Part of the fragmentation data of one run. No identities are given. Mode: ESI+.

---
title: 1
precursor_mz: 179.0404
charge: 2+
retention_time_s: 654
mz: [59.0493,67.0542,81.0699,81.5356,93.9954,95.0856,109.1012,119.0489,119.0854,120.0526,121.0646,121.1012,133.1012,137.0825,137.0961,137.9229,154.0097,155.9330,156.2992,161.0959,161.1322,164.0405]
height: [44.8,43.6,89.6,43.7,44.4,75.8,78.2,44.7,65.8,73.1,65.6,84.2,100.0,82.6,65.7,71.3,45.3,76.3,42.5,81.1,47.5,80.6]

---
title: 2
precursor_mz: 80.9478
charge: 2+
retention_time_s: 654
mz: [53.0389,54.0341,54.5617,57.2667,60.3189,66.7889,79.0542,80.9479,91.7819,97.6948]
height: [8.4,23.7,4.2,4.5,3.4,4.3,79.7,100.0,3.7,4.4]

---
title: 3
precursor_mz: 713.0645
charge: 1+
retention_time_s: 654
mz: [71.0371,73.0340,88.0637,177.0437,179.0407,181.0376,283.0485,285.0463,287.0441,338.0500]
height: [16.4,4.3,6.3,100.0,95.6,28.2,9.2,23.4,11.3,4.8]

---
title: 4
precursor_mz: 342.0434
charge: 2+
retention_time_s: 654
mz: [51.6147,53.5421,54.2175,58.0179,58.3349,60.4796,69.0701,70.7485,70.8490,73.0340,73.3103,75.1380,78.8120,86.0964,87.0440,91.1268,120.3245,123.7958,130.7490,139.1515,266.3195,274.8652]
height: [51.2,53.4,47.6,44.9,44.9,60.9,49.7,52.8,46.0,56.5,55.0,48.6,50.3,47.6,100.0,51.6,60.3,58.1,62.0,59.1,66.7,59.2]

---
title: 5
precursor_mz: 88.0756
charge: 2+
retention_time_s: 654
mz: [56.0498,60.0446,70.0652,72.9981,88.0757]
height: [1.1,1.8,22.1,4.0,100.0]

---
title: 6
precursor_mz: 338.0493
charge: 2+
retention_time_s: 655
mz: [58.0653,70.3268,71.0370,72.3697,73.1538,91.0542,91.2052,95.2197,112.0801,125.6664,139.6561,141.3776,144.6388,154.0861,155.0893,179.3461,182.0813,183.0852,189.7140,219.2682,316.6307,358.5923]
height: [22.5,16.7,26.9,17.0,16.8,26.7,18.4,19.3,16.9,21.1,20.1,16.5,17.7,37.6,21.9,19.1,100.0,90.5,19.7,17.0,20.9,21.2]

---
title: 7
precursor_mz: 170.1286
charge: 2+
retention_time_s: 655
mz: [59.0606,68.0496,70.0652,111.0917,112.0757,170.1288]
height: [6.4,6.7,13.4,100.0,4.4,11.1]

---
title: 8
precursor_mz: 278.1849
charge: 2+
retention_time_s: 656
mz: [58.0654,81.0699,84.0808,99.0440,102.0913,115.0390,123.1168,140.1434,159.0652,171.1254,171.6271,184.1331,202.1074,216.1229,258.1696,324.2164,380.2792]
height: [73.0,20.1,10.8,10.7,4.2,12.1,62.4,20.4,23.2,100.0,7.9,5.8,46.5,41.3,43.6,5.7,4.3]

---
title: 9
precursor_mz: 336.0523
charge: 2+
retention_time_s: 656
mz: [55.0847,59.7743,65.7505,75.3538,75.3561,76.3135,79.1278,106.5637,137.7521,148.0716,155.6803,168.8615,185.0670,198.0766,237.2490,355.9069]
height: [71.4,60.7,66.4,63.9,66.0,78.7,72.3,82.0,74.8,91.2,95.3,83.0,90.1,85.1,91.9,100.0]

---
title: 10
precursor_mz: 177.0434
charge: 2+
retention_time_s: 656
mz: [57.3016,57.3695,59.0493,75.8966,79.2835,90.0174,91.2598,96.9952,107.0854,110.9219,121.1013,131.0853,135.1171,135.9261,148.2930,148.5979,149.0235,153.9368,159.0473,159.0804,159.1169,166.7771]
height: [13.6,12.4,56.6,11.9,13.5,24.1,13.8,20.9,43.0,13.4,18.3,13.7,15.7,29.1,14.4,14.4,68.5,100.0,33.0,70.3,27.9,14.7]

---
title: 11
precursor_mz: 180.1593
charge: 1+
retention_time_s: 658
mz: [66.0898]
height: [100.0]

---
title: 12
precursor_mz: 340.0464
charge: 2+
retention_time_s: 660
mz: [57.6934,58.0654,58.9028,59.0605,65.8290,71.0372,91.0545,91.6231,95.1058,96.7922,99.0662,102.5729,110.4890,112.4265,133.7187,134.6083,146.8893,165.7975,188.7455,259.8438,280.5281,281.2418]
height: [25.1,57.5,26.6,24.1,22.8,29.3,25.3,24.6,23.8,27.0,24.6,22.9,22.4,23.5,24.1,25.3,25.6,24.7,27.8,27.8,30.0,100.0]

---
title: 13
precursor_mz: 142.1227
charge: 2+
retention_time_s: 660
mz: [55.0546,57.0702,59.0606,60.0447,83.0855,100.0505,100.0869,101.0961,114.0914,118.9675,142.1228]
height: [38.8,100.0,4.8,9.8,8.6,12.7,5.4,6.9,4.3,6.1,14.1]

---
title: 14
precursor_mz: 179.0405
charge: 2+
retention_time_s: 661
mz: [56.0498,95.0603,95.0855,110.0713,119.0854,121.0646,121.1008,133.1013,134.0712,135.1166,136.0868,137.0824,137.0960,137.9228,138.0660,138.0855,138.1026,151.0979,155.9334,161.0820,161.0960,164.0406]
height: [9.9,31.0,14.5,16.1,10.4,9.4,10.2,12.7,9.1,9.2,38.3,100.0,27.5,13.7,11.6,9.7,13.7,14.4,14.5,12.8,27.5,12.3]

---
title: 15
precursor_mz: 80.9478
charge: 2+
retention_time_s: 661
mz: [53.0389,54.0342,55.7752,57.6577,60.8170,71.6310,79.0543,80.9479,85.5321]
height: [16.6,30.4,2.9,3.2,3.1,3.8,53.4,100.0,3.5]

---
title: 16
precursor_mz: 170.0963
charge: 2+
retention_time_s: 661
mz: [59.0606,68.0496,70.0652,111.0917,170.0965]
height: [6.1,7.6,14.2,100.0,50.4]

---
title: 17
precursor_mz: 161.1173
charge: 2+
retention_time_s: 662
mz: [50.5177,54.1597,55.0544,55.2158,56.9245,57.0702,63.7441,72.3322,73.1800,76.4357,84.0737,87.0441,105.0699,110.0238,119.0854,133.0650,133.1012,149.3836,154.2948]
height: [4.9,5.2,5.6,6.5,5.1,13.6,5.8,7.6,6.3,7.6,7.2,100.0,14.5,7.4,8.2,12.2,15.4,8.0,7.6]

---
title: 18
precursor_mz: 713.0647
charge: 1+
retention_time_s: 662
mz: [71.0371,88.0636,177.0435,179.0406,181.0375,285.0462,287.0439]
height: [14.8,5.1,97.5,100.0,26.0,23.6,5.5]

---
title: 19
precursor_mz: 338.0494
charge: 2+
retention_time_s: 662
mz: [58.0655,71.0372,81.0698,94.4311,110.0712,154.0865,155.0898,160.5419,161.0824,174.5905,182.0816,183.0849,188.0937,202.1084,211.7261,214.1092,239.7402,256.2642,259.3375,275.1607,292.2811,314.4406]
height: [30.0,21.3,18.9,18.3,67.1,88.7,32.9,18.8,30.0,17.2,100.0,64.3,26.7,19.1,19.2,23.6,21.4,31.2,19.8,17.6,17.6,20.6]

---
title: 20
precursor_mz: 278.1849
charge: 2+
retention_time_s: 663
mz: [58.0654,81.0699,84.0809,95.0856,99.0441,102.0915,115.0390,123.1169,140.1434,159.0653,171.1255,171.6272,176.0922,202.1075,216.1231,258.1697,259.1732,278.1862,324.2166,380.2785,397.3056,416.2274]
height: [90.2,22.7,13.2,6.2,14.9,5.7,11.6,80.7,28.5,29.0,100.0,10.9,4.7,51.1,53.4,56.7,4.5,7.0,7.3,6.0,6.3,5.9]

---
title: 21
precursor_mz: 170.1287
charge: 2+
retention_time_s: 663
mz: [59.0607,68.0496,70.0652,111.0917,170.1289]
height: [6.5,7.5,13.7,100.0,12.3]

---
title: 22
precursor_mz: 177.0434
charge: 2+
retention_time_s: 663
mz: [59.0494,70.0919,79.1772,94.0399,96.9953,109.3442,119.0854,121.1013,125.3269,125.4473,134.7307,135.9261,149.0234,149.0962,149.1327,153.9370,156.9314,159.0805,159.1171,165.4187,170.9093,172.9910]
height: [36.8,7.8,8.2,11.4,10.8,8.6,12.7,36.2,9.4,8.0,9.0,64.4,44.4,10.6,12.8,100.0,8.5,18.5,15.5,9.0,9.4,9.8]

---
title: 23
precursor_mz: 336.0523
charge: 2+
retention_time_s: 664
mz: [51.4719,53.2245,55.2638,56.0411,62.0461,66.3745,67.3113,68.4007,71.3405,74.6506,81.5063,91.6223,97.8023,112.2732,122.3853,136.4255,138.6328,158.9463,188.2910,295.9528,326.0137,331.4689]
height: [16.1,16.7,14.7,15.8,15.0,17.2,14.4,16.8,14.2,16.5,17.5,100.0,16.5,17.1,16.7,17.1,17.5,18.1,19.3,18.5,24.6,20.9]

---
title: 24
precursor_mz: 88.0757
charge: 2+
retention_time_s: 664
mz: [56.0498,60.0446,70.0652,72.9982,88.0757]
height: [1.1,1.6,22.3,3.1,100.0]

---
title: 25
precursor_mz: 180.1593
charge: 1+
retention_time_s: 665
mz: [76.9647,90.0175,101.0652,108.9497,117.8524,119.9361,122.1090,135.9618]
height: [66.9,73.6,76.8,90.2,81.8,87.0,100.0,97.4]

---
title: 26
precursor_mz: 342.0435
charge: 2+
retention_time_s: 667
mz: [53.6171,55.5901,58.5643,60.1980,60.9720,61.3375,68.5886,87.0443,87.0806,129.7894,201.9330,216.2359,344.5862]
height: [74.5,60.6,63.8,66.7,78.0,81.4,71.0,94.7,80.1,91.6,84.7,82.6,100.0]

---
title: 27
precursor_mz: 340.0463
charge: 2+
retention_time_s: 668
mz: [58.0654,71.0371,72.7535,73.0342,73.1783,75.5108,77.4774,81.3699,81.9707,85.6917,121.3379,122.0996,122.5628,144.3623,173.9327,186.8060,186.8145,255.7263,276.7346,281.2409,285.6970,349.3130]
height: [34.2,43.0,36.2,41.6,38.7,34.5,39.7,34.7,39.2,36.7,36.7,40.8,40.2,39.6,45.8,39.7,43.7,45.5,48.9,100.0,47.2,55.8]

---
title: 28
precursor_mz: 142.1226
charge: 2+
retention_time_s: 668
mz: [55.0546,57.0702,59.0493,59.0606,60.0447,83.0855,101.0960,118.9673,142.1228]
height: [45.2,100.0,5.0,4.0,9.4,12.5,9.6,7.6,11.6]

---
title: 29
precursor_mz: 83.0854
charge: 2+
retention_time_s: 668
mz: [55.0546,83.0855]
height: [100.0,7.7]

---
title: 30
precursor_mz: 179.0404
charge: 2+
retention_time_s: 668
mz: [59.0494,66.7748,71.1528,81.0697,95.0855,109.0650,109.1011,113.3954,121.1011,125.2019,132.9884,133.1010,136.0210,137.0963,137.9227,151.1116,152.8932,155.9334,161.0963,164.0401,188.5043,197.0969]
height: [46.7,41.4,44.9,56.5,60.8,66.0,92.3,43.0,55.8,52.2,47.6,52.5,45.5,100.0,94.4,52.8,60.7,73.8,84.2,71.4,47.6,48.6]

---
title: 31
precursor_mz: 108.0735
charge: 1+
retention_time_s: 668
mz: [81.0448,87.9106,90.0630,91.9648]
height: [42.6,9.6,100.0,8.3]

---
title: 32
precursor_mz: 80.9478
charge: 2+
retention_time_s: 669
mz: [50.2380,51.0678,53.0389,54.0342,73.9794,75.5382,79.0542,80.9479]
height: [2.8,2.8,8.8,49.1,3.1,3.3,51.6,100.0]

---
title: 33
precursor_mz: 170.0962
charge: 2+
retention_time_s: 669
mz: [59.0606,68.0496,70.0652,111.0917,112.0757,170.0964]
height: [5.7,7.1,13.4,100.0,4.1,49.1]

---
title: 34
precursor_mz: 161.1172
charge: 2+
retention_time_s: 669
mz: [57.0702,64.9063,66.5994,67.7026,70.5325,73.1012,75.1257,76.4607,87.0441,89.7924,91.0542,105.0701,112.3382,113.6617,119.0857,124.8888,133.0648,133.1011,135.3339,143.0862,163.1901,169.5014]
height: [9.5,5.4,5.1,5.4,5.2,5.9,5.3,5.7,100.0,6.4,6.2,12.0,5.3,5.8,13.6,5.7,11.7,13.2,6.5,6.8,6.4,6.3]

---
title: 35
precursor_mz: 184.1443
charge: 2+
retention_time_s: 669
mz: [59.0607,84.0808,96.0807,102.0913,125.1074,184.1445]
height: [9.5,16.4,7.6,22.1,100.0,9.6]

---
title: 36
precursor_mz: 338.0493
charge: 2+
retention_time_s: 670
mz: [71.0371,80.3037,82.9790,96.9951,115.3149,124.5769,138.1280,150.3987,151.7347,154.0864,155.0894,156.3866,182.0812,183.0848,183.1611,247.0704,270.4568,272.2318,278.9459,286.7842,327.9646,336.4434]
height: [60.6,15.3,16.2,28.3,14.9,16.6,17.4,17.5,15.1,64.5,69.0,17.4,100.0,74.6,16.5,17.7,19.4,17.0,33.1,16.9,16.9,16.2]

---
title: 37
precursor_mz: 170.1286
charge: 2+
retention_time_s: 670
mz: [59.0606,68.0496,70.0652,111.0917,170.1288]
height: [6.1,6.4,13.3,100.0,11.7]

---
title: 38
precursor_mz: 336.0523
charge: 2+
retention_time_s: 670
mz: [51.7799,53.6036,54.9414,57.8536,58.6701,58.8387,70.9365,71.0372,75.4161,86.8754,213.1300,219.9092,221.8661,226.4538,229.7444]
height: [70.6,68.3,82.9,71.7,93.2,67.4,74.4,91.9,90.8,80.4,90.8,98.3,100.0,86.9,97.9]

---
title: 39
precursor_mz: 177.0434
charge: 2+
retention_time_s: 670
mz: [55.3478,59.0494,82.6233,84.9212,90.0174,91.6208,107.0856,116.9717,117.0702,121.1014,131.0857,135.9261,149.0234,149.0961,153.3607,153.9369,158.5861,159.0473,159.0807,159.1170,171.9475,194.7300]
height: [8.4,38.9,8.0,7.8,11.6,18.3,15.0,8.6,7.9,8.5,11.2,59.9,32.4,13.7,9.1,100.0,7.1,8.6,18.1,18.5,13.5,8.1]

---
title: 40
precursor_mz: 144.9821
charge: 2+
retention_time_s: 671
mz: [57.0702,62.9292,89.0597,121.9662]
height: [11.0,11.1,10.3,100.0]

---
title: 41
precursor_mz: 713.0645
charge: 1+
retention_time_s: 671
mz: [71.0371,88.0637,177.0435,179.0407,181.0376,283.0487,285.0467,287.0446,338.0500]
height: [17.3,10.0,100.0,99.7,25.7,6.1,18.8,8.6,7.7]

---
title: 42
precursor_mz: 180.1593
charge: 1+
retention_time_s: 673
mz: [78.0472,89.8738,115.8500]
height: [89.2,100.0,88.0]

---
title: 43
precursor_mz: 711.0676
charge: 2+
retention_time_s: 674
mz: [71.0371,88.0636,177.0436,179.0407,181.0373,270.1469,283.0500,285.0466,398.8845,545.1779]
height: [17.3,5.6,100.0,62.3,5.3,4.1,6.3,19.8,4.4,4.0]

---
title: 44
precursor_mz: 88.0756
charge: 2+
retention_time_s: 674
mz: [56.0498,60.0446,70.0652,72.9981,88.0757]
height: [1.0,1.4,22.8,3.8,100.0]

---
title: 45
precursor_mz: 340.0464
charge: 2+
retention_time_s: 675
mz: [55.5585,56.9131,62.3600,63.7438,68.6768,71.0371,73.0341,79.6131,91.6206,112.4482,120.7966,168.9396,171.9451,176.9240,203.2088,213.7278,235.2289,237.8562,241.7786,279.3651,281.2411]
height: [45.0,49.2,48.4,48.7,49.1,91.3,63.3,51.8,69.2,76.9,54.5,60.6,82.4,63.7,60.0,59.4,68.1,66.8,79.3,71.6,100.0]

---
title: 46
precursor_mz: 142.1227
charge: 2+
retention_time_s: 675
mz: [55.0546,57.0702,59.0606,60.0447,83.0855,100.0869,101.0961,118.9675,142.1228]
height: [38.9,100.0,5.2,9.0,8.9,5.6,8.3,9.2,14.0]

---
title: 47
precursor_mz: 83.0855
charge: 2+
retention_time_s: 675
mz: [55.0546,83.0855]
height: [100.0,7.7]

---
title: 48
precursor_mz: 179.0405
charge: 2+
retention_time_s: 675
mz: [54.6373,56.6728,57.6757,59.0495,67.3233,70.3049,74.4317,81.0696,95.0855,105.0699,105.2371,119.0859,121.1015,127.6904,133.1013,137.0822,137.0960,137.9230,139.6914,155.9334,161.0960,179.0374]
height: [14.9,17.1,14.1,21.7,19.7,15.9,15.1,17.3,23.2,26.3,17.1,31.0,21.9,17.4,32.4,18.0,28.6,30.9,19.3,100.0,67.4,19.1]

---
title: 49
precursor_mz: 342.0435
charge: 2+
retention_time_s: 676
mz: [55.7986,58.0654,65.8472,72.0810,73.0343,76.5171,83.0493,87.0805,98.0964,110.8804,115.0756,120.8040,132.4901,138.8855,143.0707,159.1442,169.1223,224.9238,229.1439,241.5617,277.0769,327.2943]
height: [5.9,76.8,5.6,6.7,7.4,7.0,52.1,8.3,74.2,7.7,16.9,6.0,8.4,7.4,7.3,7.2,100.0,8.8,50.0,8.0,9.2,8.3]

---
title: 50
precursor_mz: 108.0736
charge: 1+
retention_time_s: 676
mz: [81.0447,83.1003,90.0631,93.0574]
height: [61.4,10.0,100.0,13.4]

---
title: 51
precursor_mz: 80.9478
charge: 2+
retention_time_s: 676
mz: [53.0389,54.0342,64.9560,66.5789,77.6267,77.7480,79.0543,80.9479]
height: [8.0,33.8,4.3,3.1,4.4,4.2,68.9,100.0]

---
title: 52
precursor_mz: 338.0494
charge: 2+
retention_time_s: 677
mz: [66.0840,71.0371,90.4488,96.9952,107.7926,107.9022,121.0316,126.8575,148.7525,150.1920,154.0864,155.0898,160.0893,163.7960,178.7450,182.0813,183.0848,220.7069,227.4393,238.9025,256.2634,278.9470]
height: [12.1,28.8,14.8,18.6,12.4,13.9,12.7,14.9,12.7,12.9,66.5,28.4,14.7,15.8,13.2,100.0,99.7,14.8,14.7,13.6,22.6,17.8]

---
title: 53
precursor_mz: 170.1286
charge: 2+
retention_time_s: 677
mz: [59.0606,68.0496,70.0652,93.0573,111.0917,170.1288]
height: [6.1,7.1,13.7,4.0,100.0,11.8]

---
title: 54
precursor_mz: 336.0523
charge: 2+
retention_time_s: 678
mz: [51.4688,55.2670,58.0654,58.8742,62.1217,63.0467,64.6417,67.3033,71.0371,76.3552,130.6790,137.0527,137.6480,148.4143,158.5008,184.7957,206.7027,230.4424,253.3711,274.4483,299.9007,311.2369]
height: [65.4,57.5,96.1,60.3,62.4,84.0,72.8,75.1,82.8,62.0,74.3,75.1,94.4,80.5,76.0,82.0,77.1,98.9,83.1,84.8,100.0,84.3]

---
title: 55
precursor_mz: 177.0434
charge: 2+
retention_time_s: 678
mz: [50.1968,54.5300,58.0653,59.0494,89.1043,93.0699,94.9007,95.0855,96.9951,107.0857,116.9720,131.0858,135.7541,135.9267,149.0233,153.3844,153.9370,159.0469,159.0807,159.1170]
height: [4.0,4.1,4.7,9.1,4.6,8.3,10.1,9.9,6.9,7.7,9.6,9.1,5.9,64.2,12.3,5.8,100.0,7.6,10.1,9.9]

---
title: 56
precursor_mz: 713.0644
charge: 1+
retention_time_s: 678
mz: [71.0371,88.0636,177.0435,179.0406,181.0376,283.0499,285.0464]
height: [13.2,8.7,85.3,100.0,23.9,9.3,14.1]

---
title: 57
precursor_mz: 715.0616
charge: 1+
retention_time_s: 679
mz: [71.0371,73.0341,88.0636,177.0435,179.0406,181.0377,285.0475,287.0436]
height: [11.6,5.3,5.4,66.6,100.0,36.9,12.4,17.4]

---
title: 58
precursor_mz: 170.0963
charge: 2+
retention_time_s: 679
mz: [59.0607,68.0496,70.0652,111.0917,170.0965]
height: [6.5,6.8,13.2,100.0,44.9]

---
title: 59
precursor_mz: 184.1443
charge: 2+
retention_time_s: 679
mz: [59.0606,84.0808,96.0808,102.0914,125.1074,184.1448]
height: [6.4,14.2,7.1,9.7,100.0,7.8]

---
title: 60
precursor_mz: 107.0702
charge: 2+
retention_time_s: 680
mz: [63.0443,89.0597]
height: [4.8,100.0]

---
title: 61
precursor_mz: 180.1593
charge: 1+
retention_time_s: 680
mz: [65.0257,89.0597,100.9823,135.8612,156.9697,161.9084,171.9331,174.9733]
height: [59.5,66.3,54.8,63.2,100.0,64.1,61.7,78.2]

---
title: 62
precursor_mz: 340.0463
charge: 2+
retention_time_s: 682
mz: [58.0654,60.2048,71.0371,73.0342,91.6213,109.1388,109.4287,109.6804,124.5772,135.9838,136.7017,154.8938,157.2525,192.8518,203.3741,205.4959,258.1106,276.6068,281.2431,287.4646,347.8551,362.5076]
height: [42.3,43.3,56.0,43.7,100.0,41.4,39.9,40.1,50.1,49.7,45.6,56.4,41.5,46.1,69.7,44.0,46.3,50.2,52.7,54.4,50.3,56.0]

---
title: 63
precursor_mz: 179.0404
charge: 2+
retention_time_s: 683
mz: [71.7143,91.6224,93.9852,95.0857,95.3885,96.9952,105.0698,119.0857,121.0648,121.1011,123.0806,133.1011,137.0823,137.0961,137.9230,144.6937,155.9338,161.0965,161.1327,162.1030,164.0404,182.3152]
height: [25.0,35.1,24.6,31.7,27.1,30.0,28.3,43.5,49.2,30.3,25.6,59.0,28.2,100.0,33.3,24.5,62.0,31.8,28.9,27.6,40.3,25.3]

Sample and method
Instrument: Thermo Exactive Plus Orbitrap
Run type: blank
Method: HILIC, positive mode
Study: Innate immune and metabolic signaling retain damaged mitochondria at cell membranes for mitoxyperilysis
